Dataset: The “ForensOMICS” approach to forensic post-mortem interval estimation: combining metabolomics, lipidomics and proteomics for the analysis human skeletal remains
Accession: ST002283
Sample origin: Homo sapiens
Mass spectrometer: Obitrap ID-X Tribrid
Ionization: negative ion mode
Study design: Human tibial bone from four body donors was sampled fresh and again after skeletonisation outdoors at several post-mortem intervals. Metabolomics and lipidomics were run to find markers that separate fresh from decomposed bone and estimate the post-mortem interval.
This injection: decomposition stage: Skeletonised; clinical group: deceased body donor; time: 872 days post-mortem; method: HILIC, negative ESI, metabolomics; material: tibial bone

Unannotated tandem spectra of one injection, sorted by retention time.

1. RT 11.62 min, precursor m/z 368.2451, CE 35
70.8977, int 24
105.0071, int 25
107.8727, int 24
224.0765, int 62
296.0963, int 30
324.0918, int 100
334.0397, int 28

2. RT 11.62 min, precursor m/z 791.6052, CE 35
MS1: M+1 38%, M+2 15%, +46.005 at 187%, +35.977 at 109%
93.9910, int 5
118.1364, int 7
138.1312, int 7
147.1278, int 9
158.9608, int 9
216.2583, int 8
242.7596, int 9
386.4723, int 9
612.4836, int 12
627.5188, int 29
633.1487, int 11
655.5499, int 100
699.5552, int 13
745.4016, int 13
745.5997, int 78

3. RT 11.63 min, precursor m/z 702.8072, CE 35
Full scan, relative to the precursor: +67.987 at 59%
124.8439, int 40
147.8232, int 36
151.0276, int 37
163.9705, int 36
164.9273, int 93
174.9562, int 66
294.8854, int 87
304.9147, int 100
488.9801, int 38
511.2664, int 45
563.7333, int 41
571.5048, int 35

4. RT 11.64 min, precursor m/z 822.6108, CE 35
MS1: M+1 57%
96.9784, int 36
97.1092, int 44
97.9558, int 41
99.0867, int 37
108.1004, int 42
112.9849, int 43
113.9396, int 46
122.0070, int 48
124.8543, int 59
146.9803, int 54
157.9413, int 55
160.0072, int 63
170.0449, int 75
174.9555, int 94
239.9592, int 68
383.7867, int 74
629.6906, int 100

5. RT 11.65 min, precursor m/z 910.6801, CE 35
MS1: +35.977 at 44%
94.0018, int 51
117.1594, int 56
122.1439, int 55
131.1634, int 67
269.8857, int 82
698.7554, int 100

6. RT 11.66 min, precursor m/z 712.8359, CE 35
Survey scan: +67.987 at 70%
107.0204, int 12
174.9565, int 57
176.0347, int 15
304.9146, int 100
364.7900, int 11
372.9022, int 21
440.8910, int 31
454.1109, int 11
490.3208, int 14

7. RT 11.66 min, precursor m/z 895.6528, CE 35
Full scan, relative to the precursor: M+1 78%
101.1194, int 10
122.9409, int 17
140.0204, int 17
182.1200, int 15
204.8400, int 15
209.9325, int 15
219.9766, int 19
304.0807, int 19
314.9927, int 16
502.2480, int 19
635.5182, int 17
778.1836, int 17
849.5754, int 100

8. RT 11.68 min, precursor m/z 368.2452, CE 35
124.8320, int 35
138.8313, int 30
224.0756, int 68
250.0884, int 26
296.0972, int 47
324.0920, int 100
355.9869, int 30

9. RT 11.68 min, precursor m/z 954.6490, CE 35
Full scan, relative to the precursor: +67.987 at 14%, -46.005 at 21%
100.0754, int 5
132.8268, int 6
153.0800, int 7
176.9428, int 7
221.1884, int 8
237.7320, int 8
369.0125, int 8
386.0765, int 9
456.3838, int 9
494.4701, int 9
778.5460, int 32
820.5820, int 15
910.6461, int 100
948.5858, int 9

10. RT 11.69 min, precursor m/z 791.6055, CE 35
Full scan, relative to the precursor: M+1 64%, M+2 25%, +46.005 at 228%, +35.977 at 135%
92.0880, int 7
115.0327, int 8
142.1716, int 10
151.0476, int 10
186.9030, int 11
264.2116, int 14
289.7995, int 13
337.3167, int 14
475.0057, int 14
627.5173, int 48
644.7877, int 12
655.5498, int 100
699.5542, int 22
745.6004, int 76

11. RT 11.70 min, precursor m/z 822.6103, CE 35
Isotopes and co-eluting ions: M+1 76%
88.9725, int 42
101.0504, int 48
127.9430, int 54
301.3754, int 81
328.0372, int 84
339.8373, int 78
408.8142, int 84
509.9879, int 81
652.3240, int 86
704.2513, int 91
706.7119, int 100

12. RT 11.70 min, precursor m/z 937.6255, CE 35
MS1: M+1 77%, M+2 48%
96.0045, int 5
109.0916, int 5
120.0245, int 5
143.1551, int 7
440.9991, int 9
448.1808, int 9
478.8528, int 8
599.8692, int 8
827.9459, int 8
876.5896, int 11
892.6219, int 100

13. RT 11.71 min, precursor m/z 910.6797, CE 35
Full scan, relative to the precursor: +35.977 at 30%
100.9715, int 33
111.1368, int 39
116.9204, int 57
126.9114, int 56
128.1262, int 48
129.1212, int 47
129.1603, int 62
132.0944, int 53
133.9281, int 51
169.9763, int 58
189.0032, int 61
205.1693, int 57
216.0053, int 73
265.9345, int 65
295.0364, int 66
317.8730, int 70
644.4355, int 100
652.9265, int 75
798.8165, int 73
802.2755, int 79
803.5960, int 82

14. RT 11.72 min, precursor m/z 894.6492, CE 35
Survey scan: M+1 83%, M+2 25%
106.9818, int 61
109.8425, int 55
120.0949, int 48
130.9617, int 70
133.0128, int 64
305.0851, int 79
411.8570, int 80
482.8143, int 94
576.5888, int 100

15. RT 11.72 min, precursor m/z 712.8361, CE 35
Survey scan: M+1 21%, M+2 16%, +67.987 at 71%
109.9505, int 10
174.9564, int 61
176.9222, int 10
248.7267, int 11
304.9147, int 100
349.0645, int 10
350.8356, int 10
372.9017, int 25
403.7253, int 11
440.8904, int 38
503.0787, int 10
508.8781, int 16
605.3370, int 11

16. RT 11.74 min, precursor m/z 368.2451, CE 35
67.9664, int 33
69.0778, int 34
127.0656, int 37
155.8449, int 43
199.0443, int 42
224.0763, int 69
237.0289, int 44
247.2962, int 37
296.0969, int 100
324.0915, int 76

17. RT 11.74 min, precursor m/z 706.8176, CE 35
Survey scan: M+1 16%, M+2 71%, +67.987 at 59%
107.0363, int 25
174.9565, int 100
244.9509, int 27
304.9143, int 98
320.0112, int 29
434.8730, int 87
494.7664, int 28
702.1158, int 30

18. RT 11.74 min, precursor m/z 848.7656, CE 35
96.0012, int 18
102.9073, int 20
174.9550, int 47
178.1722, int 24
216.1658, int 25
302.1835, int 33
304.9126, int 43
549.4708, int 30
628.0406, int 30
628.5203, int 41
670.5707, int 100
672.1430, int 29
755.8556, int 39
802.6672, int 72

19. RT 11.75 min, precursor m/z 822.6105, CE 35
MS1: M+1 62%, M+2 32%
94.0886, int 37
94.1129, int 40
100.0192, int 54
135.0484, int 63
138.9942, int 55
167.1384, int 71
176.8175, int 73
180.9089, int 72
193.9943, int 70
244.1651, int 76
362.3171, int 85
479.9926, int 79
501.8181, int 87
568.2809, int 86
635.1119, int 100
653.1599, int 84

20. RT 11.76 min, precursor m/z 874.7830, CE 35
98.1022, int 9
112.9848, int 100
145.1371, int 13
184.9460, int 14
237.0585, int 17
281.2461, int 49
283.0822, int 17
477.4656, int 17
582.7728, int 18
615.0220, int 20
734.0422, int 19

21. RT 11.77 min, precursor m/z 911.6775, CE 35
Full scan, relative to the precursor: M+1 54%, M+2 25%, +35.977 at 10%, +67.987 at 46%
98.9855, int 47
127.9290, int 60
142.1560, int 60
175.1802, int 66
187.2104, int 79
262.7395, int 79
310.2099, int 86
358.6847, int 82
441.7596, int 83
501.9293, int 100
663.6580, int 95

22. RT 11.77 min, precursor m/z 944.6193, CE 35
146.9008, int 70
256.8631, int 84
318.7088, int 83
458.8065, int 80
485.6768, int 83
497.2082, int 95
583.0140, int 100
719.5837, int 92

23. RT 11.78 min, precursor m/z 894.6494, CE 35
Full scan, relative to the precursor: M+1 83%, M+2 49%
120.8795, int 50
123.0434, int 67
124.8401, int 58
139.8822, int 67
144.9343, int 62
159.9889, int 68
222.2740, int 87
231.9842, int 87
240.8596, int 80
242.9737, int 79
262.9135, int 76
327.8542, int 92
520.7088, int 85
566.6046, int 85
580.5789, int 100
644.8315, int 100
760.4754, int 87
767.6192, int 98

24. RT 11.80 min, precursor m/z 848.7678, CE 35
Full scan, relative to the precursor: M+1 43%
95.9061, int 24
147.0816, int 31
185.1662, int 41
266.1801, int 35
281.2469, int 100
282.0701, int 39
366.9407, int 43
394.0796, int 45
403.7180, int 39
430.7334, int 42
513.0804, int 40
628.5223, int 46
670.5707, int 93
714.9516, int 41
802.6632, int 85

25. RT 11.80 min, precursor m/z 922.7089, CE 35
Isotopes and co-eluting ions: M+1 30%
103.8718, int 6
106.8881, int 5
131.9296, int 6
162.0211, int 6
179.8871, int 7
220.1976, int 7
368.3731, int 9
584.5392, int 9
742.6076, int 24
743.6050, int 35
744.6089, int 100
758.4012, int 9
861.2915, int 10
876.7029, int 70

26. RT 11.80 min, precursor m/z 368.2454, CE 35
187.0737, int 35
224.0760, int 72
248.9834, int 35
278.3059, int 37
296.0967, int 63
324.0919, int 100

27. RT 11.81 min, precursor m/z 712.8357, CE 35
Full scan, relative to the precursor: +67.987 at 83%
146.9608, int 13
174.9563, int 63
304.9144, int 100
323.0783, int 12
372.9025, int 38
384.9236, int 12
440.8899, int 20
509.9920, int 12
583.3625, int 12

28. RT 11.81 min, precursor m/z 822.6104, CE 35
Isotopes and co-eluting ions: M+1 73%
94.9381, int 44
111.8412, int 50
114.8995, int 50
115.1417, int 52
144.9225, int 61
186.8676, int 68
186.9985, int 78
189.1089, int 68
210.2523, int 80
219.2619, int 74
248.1372, int 86
286.9821, int 100
343.2147, int 76
477.1437, int 94

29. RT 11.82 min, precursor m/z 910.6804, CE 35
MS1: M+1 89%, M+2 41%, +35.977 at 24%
106.9940, int 45
133.1611, int 60
179.9487, int 67
192.2129, int 74
195.9850, int 73
251.9267, int 100
270.9560, int 90
281.0655, int 81
304.7673, int 75
412.3188, int 85
441.1291, int 83
487.0926, int 94

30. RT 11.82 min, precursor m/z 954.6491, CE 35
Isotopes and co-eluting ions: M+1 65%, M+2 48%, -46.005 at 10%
106.9660, int 3
106.9710, int 4
108.9605, int 4
115.0908, int 4
116.0255, int 4
144.0870, int 5
160.1277, int 5
230.7686, int 5
416.2619, int 6
532.2524, int 6
724.2643, int 6
777.5447, int 40
819.5827, int 19
891.6245, int 7
909.6462, int 100

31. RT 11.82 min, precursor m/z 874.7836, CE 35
103.9030, int 10
112.9849, int 100
142.0443, int 15
143.9801, int 17
150.0396, int 18
181.0213, int 19
215.0288, int 18
253.7811, int 18
281.2467, int 43
409.6926, int 20
666.2466, int 22
683.3652, int 23

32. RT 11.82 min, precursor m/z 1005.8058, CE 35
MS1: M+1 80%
103.1413, int 6
134.8289, int 6
136.1788, int 7
142.0597, int 8
260.8476, int 9
481.9563, int 9
638.5995, int 10
747.4568, int 11
941.7797, int 100

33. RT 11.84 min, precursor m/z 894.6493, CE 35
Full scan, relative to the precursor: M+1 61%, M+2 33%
94.9208, int 54
95.0153, int 49
99.8661, int 50
103.9263, int 52
108.8453, int 53
288.8325, int 88
335.7032, int 80
339.8694, int 83
362.2033, int 100
384.2393, int 82
432.8906, int 94
453.7943, int 84
494.7914, int 90
617.5018, int 91

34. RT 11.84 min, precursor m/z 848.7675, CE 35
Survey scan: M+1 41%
92.0971, int 18
101.0532, int 15
105.9867, int 15
118.8658, int 23
123.8866, int 19
123.9667, int 21
171.0400, int 23
246.2472, int 25
281.2469, int 42
304.9129, int 75
335.1695, int 32
360.1396, int 31
440.8892, int 34
628.5220, int 42
670.5685, int 91
766.3867, int 32
802.6647, int 100
839.7336, int 34

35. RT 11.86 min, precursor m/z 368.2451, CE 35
117.9824, int 33
159.9765, int 35
206.1197, int 27
224.0764, int 42
296.0967, int 38
324.0916, int 100

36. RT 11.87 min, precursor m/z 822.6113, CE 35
91.1052, int 36
92.0389, int 49
93.9524, int 40
106.9704, int 52
106.9749, int 55
164.8592, int 62
471.0413, int 100
491.4465, int 85
503.5331, int 96
523.5974, int 90

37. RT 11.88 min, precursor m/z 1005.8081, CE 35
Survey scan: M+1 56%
100.9248, int 7
106.9158, int 7
204.8040, int 9
241.2816, int 12
248.9961, int 10
506.2691, int 12
540.5397, int 14
941.7804, int 100

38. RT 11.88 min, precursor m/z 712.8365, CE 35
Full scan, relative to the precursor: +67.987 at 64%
94.8957, int 13
106.9216, int 13
125.8728, int 11
126.9125, int 10
136.9887, int 11
148.8112, int 13
174.9565, int 71
211.7616, int 11
233.7897, int 13
304.9149, int 100
332.9094, int 14
372.9018, int 30
397.6584, int 12
440.8902, int 33
504.0597, int 13
594.0931, int 11
609.6448, int 12

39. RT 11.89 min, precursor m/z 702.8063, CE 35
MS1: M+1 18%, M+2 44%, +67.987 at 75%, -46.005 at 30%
106.9517, int 34
121.1109, int 25
122.0366, int 21
128.9151, int 22
151.0577, int 21
158.9776, int 24
164.9275, int 34
174.9564, int 73
249.2324, int 22
265.2227, int 25
294.8849, int 47
304.9149, int 100
430.8593, int 31
441.1010, int 24
479.5304, int 23
542.6745, int 22
543.8952, int 23
614.0144, int 22

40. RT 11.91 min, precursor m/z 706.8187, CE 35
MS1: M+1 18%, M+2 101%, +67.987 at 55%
147.0856, int 16
151.0535, int 14
174.9565, int 54
209.7852, int 17
304.9150, int 100
308.1630, int 14
388.3153, int 19
415.2930, int 14
430.4925, int 18
434.8734, int 60
490.5125, int 17
502.8615, int 34
542.9401, int 16
687.5984, int 16
701.1655, int 19

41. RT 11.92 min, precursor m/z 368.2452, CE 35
182.8631, int 28
199.0442, int 38
224.0763, int 41
260.8949, int 25
296.0971, int 56
301.3493, int 27
324.0919, int 100
365.3827, int 25

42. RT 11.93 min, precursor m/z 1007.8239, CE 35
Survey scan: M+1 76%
106.9698, int 47
109.0668, int 26
159.1622, int 40
167.0069, int 44
334.3613, int 49
396.8734, int 54
547.8579, int 43
909.2530, int 50
943.7889, int 100
1000.6410, int 47

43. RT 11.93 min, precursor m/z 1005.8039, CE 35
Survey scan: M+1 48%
121.9644, int 9
125.9532, int 9
164.9765, int 11
207.8242, int 16
228.9100, int 14
230.9770, int 13
327.0711, int 13
436.0423, int 14
505.1509, int 13
519.2567, int 14
533.1830, int 16
838.3821, int 18
941.7819, int 100

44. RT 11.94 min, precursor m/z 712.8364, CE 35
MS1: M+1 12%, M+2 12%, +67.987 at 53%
106.9505, int 9
113.9631, int 9
174.9564, int 50
292.0803, int 9
304.9148, int 100
372.9013, int 19
378.9172, int 11
388.2713, int 11
405.0475, int 9
405.0822, int 11
440.8902, int 23
504.5111, int 10
508.0851, int 11
521.0481, int 11
710.6002, int 9

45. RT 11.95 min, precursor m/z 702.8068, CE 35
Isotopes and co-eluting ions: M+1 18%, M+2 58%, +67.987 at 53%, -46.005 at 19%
107.0234, int 25
119.8501, int 28
157.9559, int 25
164.9274, int 67
174.9558, int 38
294.8862, int 36
304.9143, int 100
381.3867, int 29
389.6701, int 27
430.8609, int 53
448.4792, int 33
656.3380, int 31

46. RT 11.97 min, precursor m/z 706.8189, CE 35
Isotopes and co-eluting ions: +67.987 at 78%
102.1346, int 20
104.8570, int 21
174.9562, int 73
222.0901, int 22
304.9151, int 100
396.8244, int 25
434.8732, int 63
502.8583, int 36

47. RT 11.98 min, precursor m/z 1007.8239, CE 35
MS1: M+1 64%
104.9180, int 22
106.9363, int 24
122.0331, int 25
157.9461, int 27
159.2050, int 33
174.8976, int 29
176.9778, int 30
216.8039, int 29
288.0518, int 28
329.3766, int 32
371.1616, int 32
547.6456, int 31
628.8806, int 34
943.7831, int 100

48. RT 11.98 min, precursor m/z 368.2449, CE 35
93.8930, int 25
106.8972, int 25
161.0689, int 28
188.8094, int 30
197.8429, int 29
199.0454, int 32
200.2156, int 26
224.0761, int 53
258.8463, int 26
265.0996, int 27
285.9525, int 28
296.0964, int 48
324.0913, int 100

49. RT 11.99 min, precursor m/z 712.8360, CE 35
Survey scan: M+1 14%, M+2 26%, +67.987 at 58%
146.9612, int 12
174.9565, int 59
223.7882, int 12
303.9632, int 11
304.9146, int 100
372.8991, int 25
440.8915, int 34
518.9978, int 13

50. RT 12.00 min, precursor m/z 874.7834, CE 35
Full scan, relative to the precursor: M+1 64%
112.9849, int 100
128.8343, int 39
199.1232, int 50
214.8325, int 43
238.2800, int 44
252.2205, int 57
294.2714, int 49
369.7763, int 64
397.2798, int 48
437.5281, int 60
468.0146, int 52
472.9623, int 55
491.0126, int 50
548.1271, int 54
676.7580, int 50
686.4549, int 61
737.6143, int 62

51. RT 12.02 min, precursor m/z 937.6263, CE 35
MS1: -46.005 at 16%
97.9161, int 6
99.9836, int 7
153.0121, int 9
198.7702, int 9
225.8508, int 10
377.0935, int 11
543.7855, int 11
566.6505, int 9
624.7186, int 11
892.6221, int 100
